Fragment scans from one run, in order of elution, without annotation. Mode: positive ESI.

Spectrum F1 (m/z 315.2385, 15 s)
{135.983, 100}
{140.925, 65}
{149.991, 62}
{156.080, 64}
{169.112, 84}
{172.980, 78}
{181.964, 67}
{182.964, 67}
{198.080, 68}
{207.009, 75}
{214.920, 59}
{216.009, 81}
{219.041, 65}
{249.041, 64}
{249.956, 62}
{251.033, 76}
{251.926, 68}
{252.009, 73}
{254.997, 70}
{270.095, 79}
{271.077, 68}
{273.027, 71}
{273.149, 70}
{281.053, 76}
{293.015, 68}
{296.044, 83}
{312.961, 75}
{313.156, 73}

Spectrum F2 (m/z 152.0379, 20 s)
{98.065, 36}
{109.052, 23}
{110.013, 73}
{111.083, 39}
{116.050, 35}
{119.018, 100}
{125.057, 26}
{128.019, 9}
{128.988, 26}
{150.056, 28}
{150.098, 28}
{150.130, 30}
{152.041, 32}

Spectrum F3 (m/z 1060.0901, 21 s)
{121.035, 30}
{139.052, 100}
{226.029, 26}
{226.050, 34}
{341.814, 39}
{364.945, 47}
{430.010, 24}
{526.041, 23}
{527.142, 25}
{528.166, 24}
{539.037, 26}
{641.504, 28}
{788.011, 28}
{793.114, 32}
{803.533, 25}
{817.049, 50}
{861.039, 31}
{867.569, 28}
{867.639, 30}
{877.031, 26}
{908.125, 34}
{908.569, 25}
{922.015, 44}
{923.001, 27}
{926.003, 27}
{965.917, 27}
{1054.660, 28}
{1057.635, 24}

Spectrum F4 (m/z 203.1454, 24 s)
{106.990, 16}
{116.851, 43}
{116.979, 100}
{119.012, 30}
{141.062, 36}
{141.935, 31}
{142.992, 37}
{155.047, 46}
{155.106, 32}
{157.138, 34}
{157.924, 39}
{158.009, 35}
{158.084, 39}
{158.122, 29}
{162.032, 35}
{170.120, 22}
{173.997, 34}
{184.015, 33}
{186.996, 36}
{187.101, 35}
{201.075, 32}

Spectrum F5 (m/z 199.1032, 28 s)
{110.056, 96}
{139.036, 78}
{141.069, 80}
{152.849, 65}
{154.980, 74}
{157.999, 67}
{158.972, 100}
{170.978, 83}
{171.012, 89}
{172.988, 44}
{176.077, 81}
{183.020, 78}
{183.104, 43}
{197.073, 89}

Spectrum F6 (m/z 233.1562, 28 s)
{87.869, 47}
{100.966, 30}
{118.945, 30}
{127.075, 31}
{128.930, 35}
{141.069, 54}
{144.993, 38}
{152.075, 39}
{160.033, 35}
{163.047, 37}
{164.987, 42}
{171.064, 29}
{173.079, 30}
{174.985, 31}
{187.059, 33}
{187.144, 43}
{189.018, 30}
{192.968, 45}
{199.227, 27}
{200.158, 26}
{214.034, 37}
{215.147, 31}
{216.007, 37}
{217.110, 100}
{221.034, 24}
{223.098, 27}
{231.138, 31}
{231.174, 22}

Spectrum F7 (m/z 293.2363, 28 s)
{78.054, 19}
{102.095, 14}
{104.061, 18}
{113.857, 21}
{115.094, 18}
{115.122, 14}
{120.085, 15}
{126.999, 18}
{129.967, 18}
{130.047, 14}
{141.015, 19}
{142.122, 20}
{147.083, 14}
{157.128, 14}
{160.134, 100}
{161.140, 16}
{166.082, 17}
{179.071, 18}
{203.991, 15}
{204.207, 13}
{205.024, 24}
{209.142, 16}
{211.057, 15}
{242.022, 16}
{261.160, 21}
{272.870, 15}
{275.034, 17}
{291.226, 22}

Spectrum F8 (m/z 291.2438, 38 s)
{97.872, 14}
{113.074, 13}
{120.080, 11}
{136.074, 13}
{140.104, 10}
{141.102, 13}
{142.125, 24}
{143.116, 14}
{157.083, 8}
{158.084, 11}
{158.119, 15}
{160.133, 100}
{170.889, 11}
{207.031, 11}
{208.972, 6}
{229.151, 11}
{230.038, 13}
{235.027, 9}
{239.053, 9}
{241.137, 8}
{249.163, 9}
{256.132, 7}
{270.992, 11}
{272.169, 15}
{273.155, 11}
{273.211, 11}
{289.125, 8}
{289.218, 11}

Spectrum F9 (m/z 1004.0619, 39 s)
{173.168, 17}
{177.105, 22}
{291.245, 21}
{376.003, 24}
{386.087, 22}
{421.775, 17}
{440.067, 16}
{479.931, 17}
{511.149, 21}
{521.191, 24}
{597.974, 27}
{623.944, 16}
{844.974, 16}
{878.529, 16}
{879.833, 16}
{898.525, 33}
{922.001, 17}
{925.212, 17}
{926.011, 20}
{933.141, 24}
{943.033, 16}
{943.991, 100}
{944.115, 24}
{944.984, 75}
{945.075, 22}
{946.018, 23}
{969.036, 21}
{997.843, 25}

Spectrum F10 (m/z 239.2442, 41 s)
{90.903, 67}
{133.087, 100}
{134.092, 88}
{153.001, 84}
{157.994, 59}
{163.057, 69}
{175.035, 98}
{181.046, 59}
{188.941, 35}
{191.032, 100}
{201.175, 90}
{219.020, 61}
{221.155, 69}
{223.080, 90}
{233.148, 73}

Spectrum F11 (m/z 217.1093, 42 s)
{119.088, 25}
{155.079, 86}
{157.082, 61}
{158.971, 100}
{170.996, 59}
{174.990, 53}
{186.936, 44}
{191.001, 67}
{199.010, 78}
{199.949, 69}
{201.003, 55}
{203.791, 16}
{215.074, 73}
{215.203, 64}

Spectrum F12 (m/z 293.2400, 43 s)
{98.101, 7}
{120.085, 6}
{140.108, 9}
{142.125, 21}
{152.945, 6}
{157.085, 8}
{158.124, 8}
{160.135, 38}
{161.137, 8}
{175.132, 7}
{179.076, 7}
{199.153, 9}
{204.949, 8}
{205.026, 8}
{206.788, 12}
{209.069, 6}
{211.094, 6}
{211.774, 7}
{220.933, 7}
{235.060, 7}
{251.980, 6}
{263.135, 9}
{273.222, 25}
{274.218, 8}
{277.295, 11}
{290.912, 6}
{291.143, 6}
{293.243, 100}

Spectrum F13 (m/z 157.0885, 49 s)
{98.065, 73}
{101.042, 80}
{106.994, 36}
{110.075, 100}
{114.001, 95}
{116.976, 66}
{119.034, 80}
{121.972, 9}
{123.022, 62}
{141.956, 59}
{143.070, 28}
{143.850, 72}
{155.044, 64}

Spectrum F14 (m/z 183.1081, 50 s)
{85.085, 47}
{97.972, 45}
{97.986, 49}
{113.963, 37}
{116.980, 52}
{124.073, 32}
{125.157, 29}
{131.031, 47}
{136.079, 58}
{137.016, 40}
{141.959, 100}
{145.015, 61}
{146.994, 52}
{155.071, 70}
{159.974, 34}
{161.098, 53}
{163.100, 39}
{166.051, 49}
{166.958, 51}
{181.084, 50}
{181.161, 39}

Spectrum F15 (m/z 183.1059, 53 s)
{97.967, 57}
{105.035, 63}
{105.070, 55}
{121.066, 72}
{124.910, 75}
{129.095, 74}
{130.126, 85}
{130.969, 49}
{139.081, 68}
{139.960, 52}
{141.958, 100}
{142.837, 71}
{142.966, 72}
{143.059, 52}
{143.964, 83}
{144.072, 55}
{147.064, 55}
{151.959, 57}
{157.092, 68}
{165.058, 58}
{168.096, 20}
{171.986, 65}
{177.023, 48}
{181.071, 54}
{181.129, 51}

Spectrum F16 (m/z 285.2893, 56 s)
{103.080, 42}
{185.147, 48}
{195.180, 100}
{210.000, 36}
{220.995, 41}
{227.083, 43}
{232.999, 42}
{243.224, 40}
{257.136, 33}
{283.141, 30}

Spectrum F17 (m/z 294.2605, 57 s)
{82.960, 7}
{100.076, 22}
{142.121, 15}
{143.130, 32}
{146.916, 23}
{148.996, 14}
{149.142, 22}
{156.074, 11}
{160.136, 100}
{161.134, 20}
{187.991, 20}
{192.998, 14}
{202.212, 20}
{235.054, 13}
{265.030, 7}
{271.280, 17}
{277.119, 13}
{292.241, 18}

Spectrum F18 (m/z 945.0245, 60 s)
{222.023, 56}
{243.010, 10}
{385.067, 79}
{475.329, 10}
{509.198, 85}
{663.114, 79}
{665.956, 85}
{678.940, 46}
{709.799, 21}
{723.469, 92}
{737.177, 60}
{745.256, 58}
{757.853, 94}
{767.547, 75}
{783.024, 79}
{788.647, 92}
{858.728, 100}
{867.046, 62}
{867.304, 88}
{872.469, 31}
{879.065, 62}
{926.604, 48}
{931.117, 65}
{939.540, 29}
{941.463, 54}

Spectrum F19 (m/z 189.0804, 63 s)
{78.057, 38}
{80.096, 24}
{108.042, 44}
{110.976, 35}
{115.056, 31}
{117.049, 35}
{117.067, 31}
{118.064, 56}
{143.068, 33}
{144.046, 26}
{144.077, 11}
{144.950, 33}
{145.086, 40}
{146.059, 42}
{147.105, 16}
{149.967, 100}
{152.025, 28}
{167.975, 26}
{169.959, 34}
{171.105, 34}
{176.105, 22}
{186.099, 24}

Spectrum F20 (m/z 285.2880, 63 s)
{81.979, 22}
{107.084, 83}
{112.122, 63}
{143.104, 80}
{154.982, 75}
{157.122, 72}
{183.098, 68}
{190.979, 75}
{207.140, 62}
{228.197, 13}
{228.744, 78}
{239.154, 85}
{241.121, 68}
{243.044, 43}
{245.000, 63}
{247.053, 72}
{247.238, 72}
{267.166, 80}
{270.062, 67}
{283.114, 57}
{283.150, 100}
{283.292, 57}

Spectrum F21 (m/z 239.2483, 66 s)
{106.953, 72}
{136.921, 56}
{152.962, 85}
{173.016, 93}
{176.996, 91}
{183.114, 81}
{194.041, 100}
{197.911, 11}
{219.038, 67}
{223.114, 91}
{237.081, 76}
{237.117, 69}

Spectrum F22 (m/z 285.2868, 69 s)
{125.129, 81}
{154.123, 91}
{155.041, 57}
{167.923, 60}
{169.091, 53}
{191.103, 60}
{194.000, 51}
{195.121, 46}
{223.045, 63}
{225.093, 51}
{237.020, 100}
{237.155, 44}
{239.172, 63}
{242.059, 59}
{244.972, 66}
{247.240, 66}
{254.894, 72}
{257.244, 51}
{265.964, 40}
{266.252, 49}
{267.140, 25}
{270.068, 56}
{283.157, 56}

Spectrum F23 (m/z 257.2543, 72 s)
{103.076, 65}
{112.994, 58}
{144.070, 32}
{145.120, 59}
{157.082, 59}
{158.119, 49}
{159.142, 68}
{180.060, 94}
{185.923, 59}
{187.159, 65}
{198.073, 68}
{209.115, 52}
{213.920, 45}
{215.027, 100}
{221.022, 52}
{237.078, 43}
{239.150, 52}
{239.225, 55}
{240.165, 48}
{241.217, 62}
{241.304, 23}
{255.107, 54}
{255.236, 55}

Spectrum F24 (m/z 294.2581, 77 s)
{83.924, 6}
{124.988, 10}
{142.122, 15}
{160.133, 100}
{161.144, 14}
{166.016, 9}
{169.014, 10}
{183.095, 11}
{215.013, 6}
{236.907, 9}
{255.091, 8}
{277.146, 13}
{277.206, 11}
{279.161, 11}
{288.910, 3}
{292.173, 8}

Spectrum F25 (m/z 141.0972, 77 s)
{107.086, 100}
{111.048, 94}
{121.040, 73}
{121.970, 92}
{125.095, 98}
{126.099, 88}
{128.964, 67}

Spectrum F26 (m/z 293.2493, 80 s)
{75.934, 3}
{90.937, 19}
{102.058, 13}
{102.090, 4}
{139.041, 13}
{142.120, 28}
{146.119, 12}
{148.938, 3}
{159.159, 9}
{160.134, 100}
{161.130, 16}
{197.008, 10}
{203.996, 15}
{207.063, 10}
{227.047, 9}
{231.041, 16}
{250.037, 15}
{251.099, 13}
{255.129, 12}
{266.938, 15}
{273.220, 17}
{286.193, 17}
{293.246, 61}

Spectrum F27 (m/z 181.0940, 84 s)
{78.036, 33}
{97.973, 47}
{123.045, 26}
{124.051, 34}
{135.085, 39}
{139.965, 36}
{140.170, 34}
{141.958, 100}
{159.049, 36}
{161.101, 33}
{166.054, 29}
{179.070, 28}

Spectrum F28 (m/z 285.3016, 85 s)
{91.887, 34}
{127.149, 64}
{128.962, 97}
{135.115, 100}
{154.940, 71}
{164.899, 90}
{167.141, 83}
{173.011, 81}
{180.929, 9}
{181.121, 57}
{201.178, 67}
{209.156, 62}
{209.193, 74}
{210.190, 19}
{225.106, 78}
{225.219, 65}
{239.284, 16}
{243.237, 88}
{247.185, 69}
{266.250, 57}
{267.147, 57}
{283.262, 59}

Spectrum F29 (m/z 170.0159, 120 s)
{94.075, 73}
{106.924, 29}
{110.008, 81}
{111.006, 69}
{123.084, 90}
{128.987, 75}
{139.877, 100}
{141.062, 67}
{143.984, 88}
{144.086, 63}
{150.965, 94}
{151.073, 85}
{152.104, 69}
{153.127, 100}
{167.107, 67}

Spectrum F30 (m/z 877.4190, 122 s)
{172.007, 13}
{181.009, 14}
{197.019, 12}
{199.015, 24}
{200.019, 17}
{224.988, 13}
{230.932, 16}
{231.008, 23}
{244.080, 13}
{265.067, 17}
{267.080, 16}
{274.126, 16}
{297.143, 29}
{299.075, 13}
{323.021, 13}
{332.213, 13}
{534.491, 13}
{548.513, 14}
{600.238, 17}
{601.244, 35}
{602.230, 32}
{603.230, 100}
{604.230, 58}
{605.248, 13}
{605.354, 14}
{607.244, 16}
{612.681, 17}
{855.343, 13}

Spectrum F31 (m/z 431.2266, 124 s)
{101.072, 29}
{111.077, 30}
{130.046, 27}
{144.976, 24}
{148.079, 24}
{183.042, 24}
{185.017, 21}
{201.053, 27}
{209.018, 21}
{215.033, 25}
{241.097, 27}
{242.006, 26}
{251.100, 26}
{257.151, 71}
{258.079, 25}
{258.159, 24}
{275.164, 100}
{276.166, 24}
{286.133, 33}
{291.935, 29}
{294.136, 25}
{297.141, 25}
{314.070, 32}
{325.167, 20}
{370.130, 21}
{373.087, 22}
{415.180, 23}
{429.712, 22}

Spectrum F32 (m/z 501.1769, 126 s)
{137.062, 69}
{173.881, 67}
{177.129, 85}
{181.052, 69}
{185.085, 80}
{187.086, 93}
{220.956, 54}
{247.783, 87}
{257.133, 100}
{259.865, 98}
{260.729, 74}
{264.994, 89}
{273.102, 56}
{285.165, 63}
{295.195, 81}
{297.140, 89}
{313.094, 54}
{318.057, 70}
{321.096, 74}
{343.733, 81}
{355.288, 74}
{358.314, 50}
{411.167, 54}
{415.265, 57}
{471.475, 44}
{484.155, 59}
{494.328, 41}
{499.353, 46}

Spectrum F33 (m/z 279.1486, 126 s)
{100.971, 31}
{108.044, 49}
{112.086, 36}
{116.018, 37}
{130.053, 32}
{130.080, 28}
{131.001, 34}
{131.174, 41}
{144.017, 29}
{149.078, 37}
{159.084, 28}
{161.063, 45}
{162.020, 100}
{181.089, 33}
{185.077, 31}
{188.977, 28}
{207.011, 40}
{214.062, 35}
{221.078, 38}
{227.852, 40}
{253.010, 36}
{258.142, 31}
{259.064, 49}
{259.169, 47}
{262.115, 75}
{263.118, 57}
{264.243, 36}
{270.000, 29}

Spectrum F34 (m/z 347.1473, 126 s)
{102.054, 16}
{112.928, 22}
{122.038, 18}
{123.044, 21}
{125.062, 52}
{139.038, 19}
{143.047, 25}
{153.057, 45}
{154.063, 75}
{155.067, 20}
{165.060, 15}
{170.058, 21}
{184.809, 15}
{185.082, 100}
{186.084, 43}
{193.050, 23}
{199.178, 21}
{215.980, 15}
{231.026, 17}
{287.157, 15}
{293.099, 16}
{294.122, 21}
{299.116, 24}
{310.175, 20}
{313.175, 17}
{314.151, 18}
{318.164, 17}
{345.151, 66}

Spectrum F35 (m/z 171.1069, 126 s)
{113.057, 64}
{124.018, 38}
{124.971, 6}
{125.088, 17}
{144.103, 40}
{144.979, 56}
{150.970, 54}
{154.027, 36}
{155.104, 84}
{169.051, 100}

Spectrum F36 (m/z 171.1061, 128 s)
{86.074, 47}
{104.909, 52}
{111.010, 47}
{126.036, 72}
{128.982, 13}
{141.059, 100}
{169.049, 57}

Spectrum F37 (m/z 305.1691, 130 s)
{95.040, 23}
{119.149, 29}
{123.038, 18}
{137.060, 100}
{138.064, 25}
{152.984, 24}
{153.060, 26}
{183.063, 21}
{183.090, 25}
{185.082, 34}
{185.112, 27}
{211.065, 20}
{215.083, 20}
{226.119, 25}
{231.005, 28}
{235.139, 30}
{240.982, 24}
{241.075, 21}
{243.106, 17}
{243.308, 21}
{245.050, 27}
{245.115, 29}
{246.135, 25}
{248.059, 29}
{248.096, 27}
{253.077, 19}
{268.071, 24}
{299.915, 33}

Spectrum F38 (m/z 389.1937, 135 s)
{122.077, 59}
{135.080, 68}
{149.020, 42}
{151.046, 65}
{167.030, 58}
{181.113, 45}
{185.085, 59}
{216.058, 77}
{220.144, 64}
{221.069, 59}
{248.077, 9}
{253.130, 50}
{276.129, 30}
{283.268, 48}
{299.095, 21}
{301.343, 100}
{309.246, 58}
{315.111, 80}
{315.143, 61}
{327.251, 44}
{331.104, 56}
{335.183, 52}
{362.148, 20}
{371.244, 26}
{374.884, 61}
{387.155, 77}

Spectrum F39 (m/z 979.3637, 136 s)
{153.068, 6}
{258.987, 8}
{287.062, 10}
{300.032, 9}
{318.093, 7}
{346.098, 7}
{373.129, 6}
{404.896, 9}
{444.888, 6}
{472.115, 7}
{489.556, 9}
{496.201, 6}
{497.216, 7}
{501.155, 100}
{501.215, 10}
{502.065, 10}
{503.169, 7}
{568.874, 7}
{619.081, 6}
{631.102, 7}
{633.123, 9}
{685.176, 12}
{743.197, 8}
{813.019, 6}
{879.153, 6}
{879.625, 10}
{922.002, 9}
{975.960, 8}

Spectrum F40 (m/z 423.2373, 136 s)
{139.041, 95}
{161.060, 85}
{163.077, 49}
{176.996, 84}
{179.001, 67}
{182.062, 73}
{185.077, 75}
{203.084, 84}
{209.077, 84}
{219.061, 73}
{225.114, 60}
{241.149, 98}
{246.969, 80}
{258.027, 98}
{265.104, 55}
{284.925, 85}
{311.195, 100}
{331.082, 65}
{334.138, 55}
{339.206, 53}
{345.140, 53}
{357.219, 87}
{358.208, 75}
{363.144, 62}
{403.200, 60}
{405.308, 51}
{405.348, 56}
{409.184, 64}

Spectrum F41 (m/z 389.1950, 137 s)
{149.022, 100}
{150.027, 77}
{167.066, 92}
{185.090, 72}
{192.981, 87}
{209.072, 79}
{213.117, 60}
{219.014, 68}
{245.838, 47}
{253.273, 100}
{279.173, 62}
{293.034, 66}
{302.083, 75}
{343.120, 85}
{351.170, 92}
{359.064, 98}
{359.147, 75}
{370.148, 55}
{373.202, 68}
{387.120, 70}
{387.295, 77}

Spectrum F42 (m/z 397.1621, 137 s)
{95.929, 31}
{136.986, 60}
{150.965, 77}
{167.070, 90}
{197.122, 100}
{215.007, 98}
{218.081, 92}
{234.088, 71}
{239.114, 65}
{243.022, 94}
{245.021, 83}
{245.121, 50}
{258.004, 67}
{261.111, 58}
{331.125, 79}
{336.014, 50}
{337.109, 85}
{339.111, 56}
{345.132, 79}
{346.161, 87}
{359.004, 67}
{363.145, 81}
{366.055, 38}
{366.863, 48}
{368.305, 35}
{393.445, 67}
{395.129, 71}
{395.180, 77}

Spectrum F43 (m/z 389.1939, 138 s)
{149.027, 76}
{158.998, 78}
{169.935, 31}
{173.081, 100}
{173.149, 9}
{213.108, 46}
{223.055, 94}
{254.005, 57}
{282.287, 48}
{302.100, 56}
{303.121, 52}
{327.208, 87}
{335.693, 19}
{343.061, 74}
{358.107, 93}
{358.815, 65}
{366.417, 41}
{366.927, 30}
{367.793, 33}
{368.202, 63}
{369.662, 59}
{370.202, 91}
{385.875, 54}
{387.147, 54}
{387.213, 41}

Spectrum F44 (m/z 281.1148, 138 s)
{95.048, 79}
{110.980, 82}
{123.082, 74}
{123.958, 58}
{139.043, 67}
{144.053, 80}
{153.129, 74}
{154.091, 77}
{175.027, 71}
{185.928, 58}
{191.111, 67}
{193.975, 65}
{197.072, 58}
{203.127, 68}
{204.121, 58}
{217.154, 65}
{219.014, 74}
{221.034, 100}
{221.077, 94}
{223.094, 61}
{239.144, 86}
{244.912, 70}
{253.118, 65}
{259.063, 67}
{259.865, 71}
{263.095, 65}
{279.140, 74}
{279.190, 74}

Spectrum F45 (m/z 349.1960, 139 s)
{111.049, 20}
{115.102, 17}
{123.055, 13}
{125.059, 44}
{127.039, 15}
{137.023, 13}
{139.038, 31}
{153.056, 16}
{154.057, 37}
{170.063, 14}
{185.084, 100}
{186.080, 28}
{205.094, 17}
{206.227, 16}
{218.075, 15}
{244.069, 18}
{253.079, 15}
{254.094, 17}
{261.140, 12}
{267.097, 13}
{268.077, 17}
{278.990, 14}
{293.122, 31}
{294.118, 13}
{305.078, 17}
{312.140, 15}
{330.202, 16}
{347.243, 15}

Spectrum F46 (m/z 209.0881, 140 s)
{107.049, 26}
{111.989, 66}
{113.066, 100}
{123.086, 62}
{147.088, 89}
{152.072, 58}
{153.095, 30}
{166.999, 68}
{170.977, 75}
{177.057, 85}
{178.062, 85}
{194.061, 100}
{207.206, 49}

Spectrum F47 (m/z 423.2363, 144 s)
{116.962, 74}
{119.083, 57}
{160.092, 63}
{175.103, 74}
{182.054, 48}
{225.114, 100}
{235.078, 57}
{240.121, 66}
{241.069, 51}
{253.136, 68}
{254.154, 57}
{255.043, 74}
{260.115, 63}
{273.056, 66}
{276.116, 58}
{291.143, 71}
{293.119, 77}
{315.068, 68}
{328.108, 75}
{371.106, 42}
{373.144, 71}
{377.122, 63}
{384.215, 49}
{404.187, 45}
{405.172, 63}
{407.398, 48}
{417.952, 40}
{421.108, 66}

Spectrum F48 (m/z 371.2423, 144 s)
{117.894, 32}
{133.088, 100}
{139.040, 36}
{141.009, 38}
{147.112, 27}
{151.111, 31}
{167.127, 26}
{177.106, 31}
{178.086, 32}
{195.129, 32}
{199.099, 29}
{221.145, 42}
{224.979, 43}
{233.069, 22}
{265.049, 33}
{265.156, 37}
{266.174, 26}
{268.814, 39}
{283.177, 26}
{284.176, 34}
{299.132, 36}
{309.165, 29}
{311.146, 36}
{326.125, 35}
{349.285, 23}
{369.119, 33}
{369.294, 26}
{369.348, 26}

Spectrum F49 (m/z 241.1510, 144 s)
{97.062, 56}
{103.058, 46}
{113.057, 52}
{124.122, 62}
{132.104, 54}
{133.100, 55}
{135.080, 57}
{145.048, 39}
{156.066, 50}
{159.971, 78}
{162.072, 83}
{163.901, 41}
{167.068, 50}
{177.110, 37}
{179.064, 51}
{183.094, 48}
{187.118, 52}
{191.965, 60}
{195.129, 50}
{197.130, 94}
{198.129, 52}
{202.090, 76}
{207.002, 49}
{223.144, 79}
{234.989, 50}
{239.085, 100}
{239.127, 98}
{239.184, 61}

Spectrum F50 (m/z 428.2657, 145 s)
{124.075, 18}
{151.844, 16}
{160.919, 18}
{167.042, 16}
{173.084, 18}
{213.151, 16}
{233.138, 16}
{241.149, 16}
{251.139, 16}
{261.133, 22}
{263.144, 16}
{263.234, 14}
{267.159, 14}
{272.116, 20}
{295.214, 15}
{313.703, 25}
{329.078, 17}
{349.196, 16}
{356.068, 20}
{367.141, 16}
{390.388, 15}
{411.114, 18}
{411.223, 100}
{411.280, 25}
{412.228, 55}
{413.242, 21}
{423.930, 23}
{426.231, 28}

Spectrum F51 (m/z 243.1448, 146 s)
{95.046, 34}
{97.064, 41}
{97.106, 43}
{101.057, 32}
{107.088, 40}
{111.081, 32}
{113.091, 41}
{130.987, 35}
{132.104, 73}
{133.105, 32}
{139.078, 27}
{149.810, 35}
{155.001, 31}
{161.095, 35}
{169.122, 29}
{178.982, 44}
{183.070, 26}
{184.103, 27}
{197.130, 100}
{198.140, 32}
{199.054, 37}
{200.869, 26}
{209.152, 39}
{211.140, 26}
{216.087, 28}
{222.093, 30}
{235.008, 29}
{241.144, 84}

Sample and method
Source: Homo sapiens
Acquired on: maXis
Preparation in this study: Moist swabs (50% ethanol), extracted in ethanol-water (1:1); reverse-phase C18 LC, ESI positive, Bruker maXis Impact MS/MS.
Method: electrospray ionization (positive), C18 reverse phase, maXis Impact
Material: skin swab
Clinical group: healthy
Extract: ethanol-water (1:1)
Data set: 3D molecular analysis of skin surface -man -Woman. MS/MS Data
